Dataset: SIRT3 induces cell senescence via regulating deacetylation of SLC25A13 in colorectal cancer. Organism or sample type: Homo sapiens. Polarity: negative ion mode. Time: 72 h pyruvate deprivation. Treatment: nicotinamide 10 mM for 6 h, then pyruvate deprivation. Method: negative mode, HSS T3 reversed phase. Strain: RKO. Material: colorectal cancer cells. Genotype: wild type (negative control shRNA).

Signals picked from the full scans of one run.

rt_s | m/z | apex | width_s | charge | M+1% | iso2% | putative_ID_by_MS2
479 | 586.140 | 2.1e6 | 4 | - | - | - |
479 | 321.048 | 2.1e6 | 4 | - | - | - |
479 | 382.073 | 2.0e6 | 4 | - | - | - |
480 | 89.023 | 1.8e7 | 17 | 1 | 4 | - |
480 | 664.115 | 4.6e6 | 4 | 1 | 22 | - |
480 | 362.049 | 4.5e6 | 4 | 1 | 12 | - |
480 | 457.156 | 4.0e6 | 3 | - | - | - | C18H25N4O10-
480 | 296.099 | 3.2e6 | 4 | - | - | - |
480 | 459.117 | 3.1e6 | 4 | 1 | 18 | - |
480 | 352.088 | 2.2e6 | 4 | - | - | - |
481 | 87.007 | 5.2e6 | 164 | - | - | - |
481 | 257.077 | 4.7e6 | 3 | 1 | 10 | - |
481 | 531.138 | 4.4e6 | 3 | 1 | 24 | - |
481 | 281.088 | 3.9e6 | 3 | - | - | - |
481 | 235.045 | 3.7e6 | 4 | - | - | - | C8H11O8-
481 | 217.034 | 2.5e6 | 4 | - | - | - |
481 | 117.017 | 2.4e6 | 390 | - | - | - |
481 | 432.106 | 2.3e6 | 4 | - | - | - |
482 | 662.155 | 1.8e7 | 3 | 1 | 25 | 9 |
482 | 378.133 | 7.5e6 | 5 | 1 | 15 | - |
482 | 382.099 | 5.8e6 | 5 | - | - | - | S-N6-succinyladenosine, C14H17N5O8 [M-H]-
482 | 303.082 | 4.2e6 | 5 | 1 | 11 | - | C11H15N2O8-
482 | 320.072 | 3.6e6 | 6 | 1 | 14 | - |
482 | 376.079 | 2.4e6 | 6 | 1 | 14 | - |
482 | 406.089 | 2.1e6 | 4 | - | - | - |
483 | 287.087 | 1.2e7 | 5 | 1 | 12 | - | C11H15N2O7-
484 | 164.070 | 1.7e7 | 5 | 1 | 9 | - |
484 | 241.082 | 8.1e6 | 5 | - | - | - | C10H13N2O5-
484 | 304.077 | 5.8e6 | 5 | - | - | - |
485 | 88.986 | 4.1e6 | 4 | - | - | - |
485 | 582.189 | 3.8e6 | 4 | 1 | 23 | - |
485 | 296.113 | 3.4e6 | 4 | - | - | - |
485 | 265.082 | 2.6e6 | 4 | - | - | - |
485 | 221.092 | 2.4e6 | 4 | - | - | - |
485 | 473.133 | 2.2e6 | 4 | - | - | - |
486 | 245.113 | 9.5e6 | 8 | - | - | - |
486 | 224.055 | 2.8e6 | 5 | - | - | - |
486 | 227.102 | 2.4e6 | 6 | 1 | 13 | - |
486 | 129.017 | 1.9e6 | 13 | - | - | - |
486 | 101.023 | 1.9e6 | 13 | - | - | - |
487 | 83.023 | 3.0e6 | 7 | - | - | - |
487 | 303.118 | 2.1e6 | 4 | 1 | 13 | - |
487 | 100.002 | 2.0e6 | 16 | - | - | - |
487 | 88.002 | 1.9e6 | 44 | - | - | - |
488 | 218.102 | 3.8e8 | 5 | 1 | 10 | 1 |
488 | 437.212 | 6.5e7 | 5 | 1 | 21 | 4 | C18H33N2O10-
488 | 281.098 | 1.4e7 | 6 | 1 | 9 | 2 |
488 | 472.157 | 7.2e6 | 5 | 1 | 24 | - | C20H22N7O7-
488 | 146.080 | 4.5e6 | 5 | - | - | - |
488 | 286.090 | 4.4e6 | 6 | - | - | - | C10H17NNaO7-
488 | 316.150 | 4.3e6 | 5 | 1 | 12 | - |
488 | 254.079 | 4.0e6 | 5 | 1 | 10 | 35 | C9H17NO5 [M+Cl]-
488 | 490.124 | 3.5e6 | 4 | - | - | - |
488 | 459.194 | 3.2e6 | 4 | 1 | 24 | - | C18H32N2NaO10-
488 | 411.125 | 3.2e6 | 4 | 1 | 14 | - |
488 | 318.027 | 2.9e6 | 5 | - | - | - |
488 | 88.038 | 2.8e6 | 3 | - | - | - |
488 | 134.045 | 2.3e6 | 238 | - | - | - | C4H8NO4-
488 | 392.148 | 1.8e6 | 5 | - | - | - |
488 | 342.086 | 1.8e6 | 4 | - | - | - |
489 | 357.088 | 1.0e7 | 5 | 1 | 12 | - |
489 | 131.033 | 3.1e6 | 8 | - | - | - |
491 | 279.097 | 5.1e6 | 4 | 1 | 16 | - | Asp-Phe, C13H16N2O5 [M-H]-
491 | 174.021 | 4.0e6 | 4 | - | - | - |
492 | 203.081 | 2.0e7 | 4 | 1 | 12 | - |
492 | 259.129 | 2.0e7 | 5 | 1 | 12 | 1 |
492 | 271.069 | 3.1e6 | 4 | - | - | - | C12H12N2NaO4-
492 | 394.055 | 2.2e6 | 4 | - | - | - |
496 | 145.049 | 3.6e6 | 6 | 1 | 6 | - |
499 | 207.930 | 3.0e6 | 66 | - | - | - |
500 | 176.037 | 8.0e6 | 5 | 1 | 7 | 4 |
500 | 181.049 | 5.0e6 | 5 | - | - | - |
500 | 277.122 | 2.0e6 | 5 | - | - | - |
502 | 89.023 | 1.3e7 | 13 | - | - | - |
502 | 421.135 | 7.0e6 | 5 | 1 | 20 | 3 | C18H21N4O8-
502 | 375.130 | 2.3e6 | 5 | 1 | 18 | - |
504 | 158.081 | 3.3e6 | 5 | 1 | 7 | - |
506 | 190.053 | 4.1e7 | 5 | 1 | 8 | 5 |
509 | 146.964 | 2.4e6 | 20 | - | - | - |
513 | 89.023 | 1.9e7 | 7 | - | - | - |
513 | 101.023 | 2.0e6 | 203 | 1 | 5 | - |
518 | 235.925 | 4.0e6 | 120 | - | - | - |
525 | 165.018 | 2.8e7 | 8 | 1 | 9 | 1 |
525 | 121.028 | 8.5e6 | 9 | 1 | 8 | - |
527 | 84.007 | 2.4e6 | 4 | - | - | - |
532 | 575.220 | 5.1e6 | 4 | 1 | 26 | 6 |
532 | 558.230 | 3.9e6 | 4 | 1 | 27 | 5 | C25H32N7O8-
532 | 512.224 | 3.1e6 | 4 | 1 | 24 | - |
539 | 192.065 | 1.7e7 | 5 | 1 | 11 | - |
542 | 173.080 | 4.1e6 | 5 | 1 | 10 | - |
552 | 307.111 | 5.3e6 | 5 | 1 | 16 | 5 |
553 | 146.964 | 2.5e6 | 38 | - | - | - |
553 | 343.138 | 2.3e6 | 8 | 1 | 19 | - |
554 | 111.018 | 4.0e6 | 218 | - | - | - |
554 | 84.007 | 3.2e6 | 4 | - | - | - |
554 | 88.986 | 2.1e6 | 4 | - | - | - |
554 | 100.002 | 2.1e6 | 4 | - | - | - |
554 | 122.034 | 1.9e6 | 34 | - | - | - |
554 | 98.023 | 1.9e6 | 9 | - | - | - |
554 | 125.034 | 1.9e6 | 85 | - | - | - |
555 | 83.023 | 7.1e6 | 57 | 1 | 4 | - |
556 | 109.039 | 4.3e6 | 148 | - | - | - |
558 | 171.065 | 4.4e6 | 5 | 1 | 8 | - |
561 | 351.101 | 2.8e6 | 8 | 1 | 18 | - |
562 | 307.111 | 3.0e7 | 8 | 1 | 16 | 4 |
562 | 229.133 | 3.0e6 | 8 | 1 | 14 | - |
563 | 329.189 | 1.3e7 | 6 | 1 | 17 | 4 |
568 | 187.096 | 1.2e7 | 5 | 1 | 10 | - |
572 | 116.927 | 4.1e6 | 86 | - | - | - |
576 | 179.033 | 5.5e6 | 5 | 1 | 11 | - |
577 | 353.048 | 1.3e7 | 29 | 1 | 21 | 4 |
595 | 201.112 | 2.3e6 | 6 | 1 | 10 | - | Sebacic acid, C10H18O4 [M-H]-
613 | 190.927 | 4.0e6 | 96 | - | - | - |
617 | 146.964 | 3.1e6 | 83 | - | - | - |
620 | 333.090 | 1.2e7 | 6 | 1 | 18 | 4 | Penicillin G, C16H18N2O4S [M-H]-
620 | 192.047 | 6.6e6 | 7 | 1 | 12 | 5 |
620 | 215.127 | 2.7e6 | 6 | 1 | 13 | - |
623 | 242.175 | 5.4e7 | 5 | 1 | 14 | 1 | C13H24NO3-
625 | 526.163 | 3.7e6 | 14 | 1 | 30 | - |
625 | 329.232 | 1.8e6 | 7 | 1 | 23 | - |
631 | 685.198 | 2.3e6 | 14 | 1 | 41 | 13 |
640 | 443.169 | 2.4e6 | 5 | 1 | 30 | - |
641 | 186.102 | 2.5e6 | 9 | 1 | 11 | 4 |
641 | 489.175 | 2.1e6 | 6 | 1 | 29 | - | C25H29O10-
646 | 491.191 | 2.7e6 | 5 | 1 | 37 | 6 |
650 | 128.033 | 6.6e6 | 73 | - | - | - |
653 | 597.302 | 2.0e6 | 84 | - | - | - | LPI 18:1, C27H51O12P [M-H]-
657 | 394.294 | 7.4e6 | 5 | 1 | 23 | - |
657 | 834.526 | 3.2e6 | 81 | - | - | - | PS 40:6, C46H78NO10P [M-H]-
657 | 297.152 | 2.1e6 | 79 | 1 | 20 | 7 |
661 | 221.080 | 2.2e7 | 5 | 1 | 13 | - |
662 | 599.318 | 3.6e6 | 88 | - | - | - | LPI 18:0, C27H53O12P [M-H]-
664 | 464.313 | 4.0e6 | 50 | 1 | 26 | 5 | C23H47NO6P-
665 | 270.206 | 1.9e6 | 6 | 1 | 15 | - | C15H28NO3-
669 | 510.281 | 2.3e6 | 6 | 1 | 23 | - | LPC 14:1, C22H44NO7P [M+HCOO]-
673 | 112.984 | 4.4e6 | 199 | - | - | - |
676 | 804.573 | 1.3e7 | 75 | 1 | 48 | - |
676 | 253.143 | 1.2e7 | 5 | 1 | 15 | - |
676 | 209.153 | 4.3e6 | 5 | 1 | 12 | - |
676 | 778.555 | 2.9e6 | 70 | 1 | 41 | - |
677 | 747.563 | 6.7e6 | 76 | - | - | - |
677 | 831.592 | 2.9e6 | 73 | - | - | - |
677 | 422.326 | 2.5e6 | 5 | 1 | 27 | - |
677 | 491.190 | 2.0e6 | 5 | 1 | 29 | - |
677 | 509.286 | 2.0e6 | 97 | - | - | - |
677 | 483.271 | 1.9e6 | 74 | 1 | 30 | - | LPG 16:0, C22H45O9P [M-H]-
684 | 293.175 | 2.5e6 | 5 | 1 | 17 | - |
687 | 265.147 | 1.5e7 | 47 | 1 | 13 | - |
687 | 776.541 | 1.1e7 | 71 | 1 | 43 | - |
688 | 774.526 | 1.4e7 | 69 | - | - | - | PC 32:2, C40H76NO8P [M+HCOO]-
688 | 748.510 | 1.0e7 | 69 | 1 | 44 | - | PC 30:1, C38H74NO8P [M+HCOO]-
688 | 830.589 | 5.7e6 | 70 | - | - | - | PC 36:2, C44H84NO8P [M+HCOO]-
688 | 112.984 | 4.3e6 | 6 | - | - | - |
688 | 803.561 | 3.4e6 | 68 | - | - | - |
688 | 806.580 | 1.8e6 | 70 | 1 | 23 | - |
689 | 748.563 | 3.0e6 | 73 | - | - | - |
690 | 512.297 | 8.2e6 | 5 | 1 | 23 | - |
690 | 83.023 | 4.1e6 | 17 | - | - | - |
692 | 775.529 | 6.1e6 | 66 | - | - | - |
692 | 498.261 | 3.8e6 | 5 | 1 | 28 | - | LPE 20:5, C25H42NO7P [M-H]-
693 | 800.542 | 3.1e6 | 71 | - | - | - | PC 34:3, C42H78NO8P [M+HCOO]-
693 | 762.562 | 2.1e6 | 65 | - | - | - |
694 | 802.557 | 7.4e6 | 73 | - | - | - | PC 34:2, C42H80NO8P [M+HCOO]-
694 | 424.245 | 6.1e6 | 5 | 1 | 22 | - |
696 | 568.360 | 1.1e7 | 31 | 1 | 34 | 6 |
696 | 475.196 | 2.0e6 | 5 | 1 | 32 | - |
697 | 420.249 | 2.8e7 | 5 | 1 | 25 | 4 |
697 | 374.243 | 1.0e7 | 5 | 1 | 23 | - |
699 | 512.297 | 3.6e7 | 6 | 1 | 26 | 5 | LPC 14:0, C22H46NO7P [M+HCOO]-
700 | 450.261 | 1.8e7 | 5 | 1 | 22 | - | LPE 16:1, C21H42NO7P [M-H]-
702 | 128.033 | 4.8e6 | 5 | - | - | - |
703 | 538.313 | 2.5e7 | 5 | 1 | 29 | - |
705 | 115.919 | 7.1e6 | 59 | - | - | - |
705 | 194.081 | 5.8e6 | 5 | 1 | 10 | - |
706 | 450.261 | 3.8e7 | 5 | 1 | 23 | 3 |
707 | 128.033 | 5.5e6 | 10 | - | - | - |
709 | 83.023 | 3.7e6 | 9 | - | - | - |
709 | 144.922 | 3.2e6 | 36 | - | - | - |
710 | 524.276 | 6.2e6 | 5 | 1 | 28 | 4 | LPE 22:6, C27H44NO7P [M-H]-
711 | 478.292 | 3.6e6 | 18 | 1 | 28 | - |
712 | 538.313 | 5.8e7 | 6 | 1 | 28 | 5 |
713 | 500.277 | 1.6e7 | 6 | 1 | 27 | 5 |
713 | 476.276 | 4.2e6 | 5 | 1 | 24 | - | LPE 18:2, C23H44NO7P [M-H]-
715 | 144.922 | 4.2e6 | 6 | - | - | - |
715 | 273.076 | 2.5e6 | 5 | 1 | 18 | - | C15H13O5-
716 | 112.984 | 3.9e6 | 17 | 1 | 3 | - |
720 | 564.328 | 2.2e6 | 6 | 1 | 33 | - | LPC 18:2, C26H50NO7P [M+HCOO]-
721 | 476.276 | 5.1e6 | 7 | 1 | 24 | - | LPE 18:2, C23H44NO7P [M-H]-
721 | 526.292 | 2.7e6 | 5 | 1 | 30 | - | LPE 22:5, C27H46NO7P [M-H]-
722 | 134.045 | 2.0e6 | 16 | - | - | - |
727 | 117.927 | 3.2e6 | 60 | - | - | - |
728 | 277.143 | 1.2e7 | 4 | 1 | 16 | - |
728 | 742.537 | 1.9e6 | 24 | 1 | 51 | 17 |
729 | 388.154 | 1.3e7 | 4 | 1 | 25 | 3 |
729 | 144.922 | 1.1e7 | 11 | - | - | - |
730 | 116.927 | 3.0e7 | 20 | - | - | - |
731 | 117.927 | 3.4e6 | 14 | 1 | 8 | - |
731 | 132.922 | 1.9e6 | 6 | - | - | - |
732 | 116.919 | 3.3e6 | 4 | - | - | - |
732 | 452.276 | 2.7e6 | 6 | 1 | 21 | - | LPE 16:0, C21H44NO7P [M-H]-
